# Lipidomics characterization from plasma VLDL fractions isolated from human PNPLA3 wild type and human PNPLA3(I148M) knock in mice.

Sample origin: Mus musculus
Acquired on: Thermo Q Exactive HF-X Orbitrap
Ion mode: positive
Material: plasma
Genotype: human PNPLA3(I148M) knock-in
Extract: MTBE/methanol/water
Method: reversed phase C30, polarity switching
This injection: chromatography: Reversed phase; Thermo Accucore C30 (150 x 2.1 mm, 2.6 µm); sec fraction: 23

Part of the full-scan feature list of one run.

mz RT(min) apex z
343.224 12.84 1.2e5 -
224.901 12.86 2.9e5 -
665.601 12.86 2.2e5 -
453.325 12.86 1.8e5 -
452.358 12.86 1.8e5 -
233.154 12.86 1.5e5 -
425.287 12.86 1.4e5 -
251.223 12.86 1.4e5 -
337.235 12.86 1.4e5 -
275.277 12.86 1.2e5 -
285.298 12.86 1.2e5 -
494.476 12.88 1.8e5 -
834.606 12.89 4.7e5 1
833.570 12.89 3.7e5 -
415.211 12.89 2.1e5 -
255.218 12.89 1.6e5 -
478.482 12.89 1.6e5 -
309.130 12.89 1.3e5 -
721.508 12.90 5.7e5 -
776.548 12.90 5.2e5 1
736.507 12.90 4.2e5 1
733.508 12.90 3.4e5 1
709.517 12.90 2.9e5 -
819.555 12.90 2.7e5 1
699.640 12.90 2.7e5 1
295.188 12.90 2.3e5 -
513.420 12.90 2.1e5 -
338.108 12.90 1.9e5 -
262.113 12.90 1.9e5 -
254.161 12.90 1.7e5 -
297.203 12.90 1.7e5 -
629.504 12.90 1.5e5 -
201.160 12.90 1.4e5 -
645.498 12.90 1.2e5 -
225.161 12.90 1.2e5 -
291.157 12.90 1.2e5 -
721.622 12.92 2.1e5 -
793.546 12.92 2.1e5 -
765.538 12.92 2.0e5 -
601.472 12.92 1.3e5 -
750.527 12.94 2.0e5 -
315.123 12.94 1.8e5 -
308.243 12.94 1.4e5 -
257.136 12.94 1.4e5 -
251.125 12.94 1.2e5 -
803.501 12.94 1.2e5 -
1070.757 12.94 1.2e5 -
708.512 12.95 3.8e5 -
701.411 12.95 2.9e5 1
455.377 12.95 1.5e5 -
214.050 12.95 1.3e5 -
792.544 12.96 3.4e5 -
350.298 12.96 1.5e5 -
227.187 12.98 2.3e5 -
210.180 12.98 1.7e5 -
287.147 12.98 1.5e5 -
294.939 12.98 1.5e5 -
309.203 12.98 1.4e5 -
293.270 12.98 1.4e5 -
766.539 12.99 5.6e5 1
790.576 12.99 4.3e5 1
457.277 12.99 1.8e5 -
257.172 12.99 1.6e5 -
432.281 12.99 1.4e5 -
290.234 12.99 1.3e5 -
408.332 12.99 1.3e5 -
235.130 13.01 2.2e5 -
255.106 13.01 2.2e5 -
722.504 13.01 2.1e5 -
277.069 13.01 1.5e5 -
443.183 13.01 1.5e5 -
335.255 13.01 1.3e5 -
295.224 13.01 1.2e5 -
683.491 13.03 1.7e5 -
283.187 13.03 1.5e5 -
369.298 13.03 1.4e5 -
295.249 13.03 1.3e5 -
497.425 13.04 1.3e5 -
231.135 13.04 1.2e5 -
341.266 13.05 2.5e5 -
268.140 13.05 1.4e5 -
405.126 13.05 1.2e5 -
245.172 13.07 1.5e5 -
321.204 13.07 1.3e5 -
216.146 13.07 1.2e5 -
328.254 13.10 3.2e5 -
231.120 13.10 1.6e5 -
307.249 13.10 1.3e5 -
335.219 13.10 1.3e5 -
717.590 13.10 1.2e5 -
330.031 13.10 1.2e5 -
268.102 13.10 1.2e5 -
716.522 13.11 4.3e5 -
720.555 13.11 2.3e5 -
708.495 13.11 2.3e5 -
638.608 13.11 1.6e5 -
339.214 13.11 1.4e5 -
293.172 13.11 1.2e5 -
221.176 13.13 1.7e5 -
689.644 13.13 1.7e5 -
255.145 13.13 1.5e5 -
327.202 13.13 1.3e5 -
323.146 13.14 1.8e5 -
274.201 13.16 1.9e5 -
679.637 13.16 1.7e5 -
311.256 13.16 1.7e5 -
309.130 13.16 1.5e5 -
585.477 13.16 1.4e5 -
797.650 13.17 5.3e5 -
773.089 13.17 3.7e5 -
1151.899 13.17 3.3e5 2
745.694 13.17 2.5e5 -
722.530 13.17 2.3e5 -
663.421 13.17 2.1e5 -
557.446 13.17 2.0e5 -
637.625 13.17 1.7e5 -
791.570 13.19 5.5e5 -
796.585 13.19 5.4e5 1
1140.907 13.19 3.9e5 2
224.898 13.19 3.3e5 -
384.347 13.19 2.1e5 -
280.097 13.19 1.9e5 -
659.604 13.19 1.9e5 -
843.584 13.20 5.3e5 1
911.571 13.20 4.3e5 1
703.540 13.20 2.4e5 -
887.566 13.22 4.6e5 -
807.084 13.22 2.7e5 -
454.313 13.22 2.3e5 -
909.547 13.22 2.1e5 -
396.284 13.22 2.1e5 -
338.217 13.22 1.6e5 -
725.689 13.23 3.1e5 -
761.687 13.23 2.9e5 -
546.287 13.23 1.3e5 -
785.686 13.24 2.6e5 -
753.785 13.24 2.6e5 -
875.758 13.24 2.5e5 -
770.691 13.24 2.1e5 -
327.178 13.24 1.8e5 -
268.102 13.24 1.7e5 -
814.716 13.26 2.9e5 -
225.065 13.26 1.4e5 -
818.607 13.27 4.3e5 1
759.673 13.27 3.6e5 -
735.638 13.27 2.7e5 -
721.508 13.27 1.6e5 -
244.141 13.27 1.6e5 -
802.499 13.27 1.5e5 -
798.722 13.27 1.4e5 -
373.183 13.27 1.2e5 -
749.531 13.29 4.5e5 -
282.118 13.29 1.5e5 -
256.191 13.29 1.3e5 -
227.100 13.29 1.2e5 -
815.718 13.30 1.8e5 -
719.650 13.30 1.4e5 -
203.150 13.30 1.4e5 -
231.135 13.30 1.3e5 -
793.594 13.32 4.0e5 -
786.683 13.32 3.0e5 -
744.674 13.32 2.0e5 -
714.659 13.32 1.7e5 -
740.578 13.32 1.7e5 -
381.150 13.33 1.3e5 -
392.288 13.33 1.2e5 -
214.180 13.35 1.5e5 -
294.228 13.35 1.3e5 -
774.546 13.35 1.2e5 -
425.287 13.36 2.0e5 -
323.183 13.36 1.6e5 -
228.146 13.36 1.3e5 -
476.307 13.36 1.2e5 -
408.332 13.36 1.2e5 -
333.240 13.36 1.2e5 -
330.031 13.36 1.1e5 -
225.161 13.38 1.1e5 -
1073.308 13.39 1.4e5 1
682.542 13.41 3.4e5 1
311.256 13.42 1.1e5 -
337.138 13.44 1.3e5 -
216.146 13.44 1.2e5 -
338.108 13.47 1.8e5 -
245.172 13.47 1.7e5 -
497.425 13.47 1.5e5 -
256.087 13.47 1.4e5 -
251.125 13.47 1.4e5 -
822.601 13.47 1.3e5 -
271.188 13.47 1.3e5 -
496.385 13.47 1.1e5 -
550.539 13.48 1.3e5 -
665.600 13.48 1.3e5 -
733.549 13.50 3.5e5 1
239.080 13.50 1.1e5 -
710.561 13.51 2.8e5 -
453.398 13.51 1.8e5 -
255.145 13.51 1.3e5 -
570.548 13.51 1.3e5 -
275.277 13.53 1.3e5 -
209.165 13.53 1.3e5 -
267.193 13.53 1.2e5 -
293.209 13.53 1.2e5 -
201.160 13.54 1.4e5 -
750.545 13.62 3.3e5 -
254.169 13.62 1.2e5 -
781.639 13.63 1.8e5 -
279.158 13.63 1.4e5 -
338.218 13.63 1.3e5 -
294.939 13.63 1.3e5 -
313.117 13.64 1.3e5 -
222.135 13.64 1.2e5 -
330.031 13.66 1.2e5 -
241.070 13.66 1.2e5 -
356.909 13.66 1.1e5 -
780.636 13.67 3.1e5 -
414.270 13.67 1.2e5 -
742.576 13.69 2.1e5 1
257.172 13.69 1.7e5 -
452.358 13.69 1.5e5 -
266.148 13.69 1.4e5 -
215.176 13.69 1.3e5 -
235.192 13.69 1.2e5 -
420.332 13.70 1.4e5 -
295.224 13.70 1.3e5 -
207.149 13.70 1.1e5 -
724.529 13.72 3.3e5 1
704.523 13.72 1.2e5 -
323.219 13.73 1.5e5 -
343.224 13.73 1.4e5 -
269.161 13.75 1.8e5 -
220.935 13.76 1.2e5 -
229.105 13.78 1.4e5 -
356.285 13.78 1.3e5 -
408.332 13.79 1.2e5 -
452.358 13.79 1.2e5 -
730.686 13.82 3.1e5 1
240.153 13.82 1.3e5 -
233.154 13.82 1.2e5 -
665.582 13.84 5.3e5 1
405.126 13.84 1.5e5 -
658.542 13.87 3.6e5 1
801.721 13.88 1.7e5 -
251.125 13.88 1.3e5 -
715.668 13.89 4.4e5 -
693.688 13.89 4.0e5 1
860.617 13.89 3.4e5 1
297.203 13.89 1.6e5 -
227.101 13.89 1.5e5 -
240.181 13.89 1.4e5 -
240.190 13.91 1.4e5 -
353.230 13.91 1.3e5 -
429.319 13.91 1.1e5 -
716.553 13.92 1.8e5 -
595.523 13.92 1.3e5 -
230.175 13.92 1.2e5 -
218.108 13.92 1.1e5 -
243.156 13.94 2.4e5 -
716.672 13.94 2.3e5 -
421.352 13.96 1.4e5 -
331.209 13.96 1.3e5 -
208.652 13.96 1.2e5 -
248.045 13.96 1.2e5 -
208.646 13.97 1.9e5 -
268.102 13.97 1.2e5 -
744.591 13.99 5.2e5 1
856.584 13.99 4.6e5 1
295.213 13.99 1.3e5 -
266.147 13.99 1.3e5 -
277.069 14.00 1.9e5 -
737.580 14.00 1.7e5 1
691.599 14.00 1.3e5 -
340.332 14.00 1.2e5 -
369.298 14.02 1.9e5 -
601.472 14.02 1.3e5 -
276.107 14.03 1.8e5 -
604.551 14.03 1.7e5 -
245.136 14.03 1.3e5 -
339.052 14.03 1.1e5 -
280.176 14.04 1.4e5 -
302.305 14.04 1.3e5 -
668.618 14.04 1.3e5 -
249.146 14.04 1.2e5 -
229.105 14.04 1.2e5 -
295.224 14.06 1.6e5 -
756.553 14.06 1.6e5 -
452.358 14.06 1.3e5 -
248.124 14.07 1.6e5 -
209.165 14.07 1.5e5 -
226.099 14.07 1.4e5 -
323.146 14.07 1.3e5 -
240.171 14.07 1.3e5 -
576.557 14.07 1.2e5 -
746.661 14.09 1.5e5 -
339.214 14.11 1.7e5 -
258.156 14.11 1.5e5 -
256.191 14.11 1.3e5 -
311.256 14.11 1.3e5 -
297.167 14.12 1.9e5 -
335.256 14.12 1.3e5 -
268.102 14.12 1.2e5 -
263.187 14.12 1.1e5 -
759.674 14.14 2.1e5 -
518.515 14.14 1.4e5 -
294.228 14.15 1.1e5 -
798.601 14.17 1.7e5 -
266.197 14.17 1.6e5 -
494.476 14.17 1.4e5 -
279.157 14.17 1.2e5 -
265.177 14.17 1.1e5 -
268.140 14.18 1.8e5 -
761.509 14.18 1.4e5 -
294.939 14.18 1.2e5 -
806.571 14.20 1.2e5 -
291.254 14.20 1.2e5 -
601.472 14.21 1.3e5 -
637.625 14.21 1.2e5 -
719.651 14.21 1.2e5 -
313.162 14.22 1.5e5 -
420.332 14.22 1.3e5 -
309.203 14.24 1.6e5 -
241.070 14.24 1.4e5 -
715.668 14.24 1.3e5 -
808.584 14.25 1.4e5 -
333.240 14.25 1.2e5 -
783.638 14.27 2.5e5 1
726.611 14.27 1.5e5 -
267.157 14.27 1.4e5 -
251.125 14.27 1.1e5 -
546.285 14.28 1.4e5 -
634.541 14.30 4.3e5 1
239.080 14.30 1.5e5 -
220.935 14.30 1.2e5 -
270.156 14.30 1.1e5 -
325.198 14.31 1.8e5 -
751.633 14.31 1.5e5 -
381.149 14.31 1.4e5 -
309.167 14.31 1.3e5 -
706.594 14.31 1.2e5 -
321.203 14.31 1.2e5 -
335.219 14.31 1.2e5 -
515.413 14.33 2.6e5 -
668.617 14.33 1.4e5 -
246.243 14.33 1.3e5 -
557.446 14.33 1.3e5 -
372.280 14.33 1.1e5 -
281.172 14.34 1.8e5 -
242.161 14.34 1.3e5 -
757.622 14.36 2.4e5 -
559.518 14.36 2.2e5 -
274.201 14.36 1.8e5 -
725.688 14.36 1.8e5 -
743.678 14.36 1.6e5 -
207.085 14.36 1.5e5 -
723.520 14.36 1.4e5 -
215.175 14.36 1.3e5 -
240.153 14.36 1.2e5 -
222.135 14.36 1.2e5 -
707.492 14.36 1.1e5 -
665.461 14.36 1.1e5 -
202.646 14.37 5.0e5 -
202.652 14.37 3.6e5 -
202.896 14.37 2.5e5 -
311.183 14.37 1.9e5 -
424.777 14.37 1.8e5 -
740.579 14.37 1.8e5 -
790.589 14.37 1.7e5 -
560.522 14.37 1.6e5 -
226.130 14.37 1.5e5 -
327.178 14.37 1.4e5 -
230.175 14.37 1.2e5 -
228.146 14.37 1.2e5 -
226.012 14.39 2.1e5 -
202.902 14.39 1.8e5 -
814.715 14.39 1.7e5 -
746.661 14.39 1.7e5 -
256.087 14.39 1.6e5 -
248.045 14.39 1.4e5 -
785.689 14.39 1.3e5 -
667.663 14.39 1.2e5 -
875.757 14.39 1.2e5 -
476.307 14.39 1.1e5 -
537.536 14.40 3.9e5 -
549.536 14.40 3.7e5 -
255.145 14.40 1.4e5 -
430.364 14.40 1.2e5 -
256.191 14.40 1.2e5 -
506.513 14.40 1.2e5 -
302.305 14.41 1.2e5 -
595.523 14.41 1.2e5 -
747.524 14.43 2.0e5 -
231.135 14.43 1.4e5 -
210.160 14.43 1.3e5 -
291.254 14.43 1.2e5 -
837.622 14.44 5.3e5 1
1112.968 14.44 1.6e5 -
1147.329 14.44 1.5e5 -
294.939 14.46 1.3e5 -
585.477 14.46 1.3e5 -
343.224 14.46 1.3e5 -
224.896 14.47 1.9e5 -
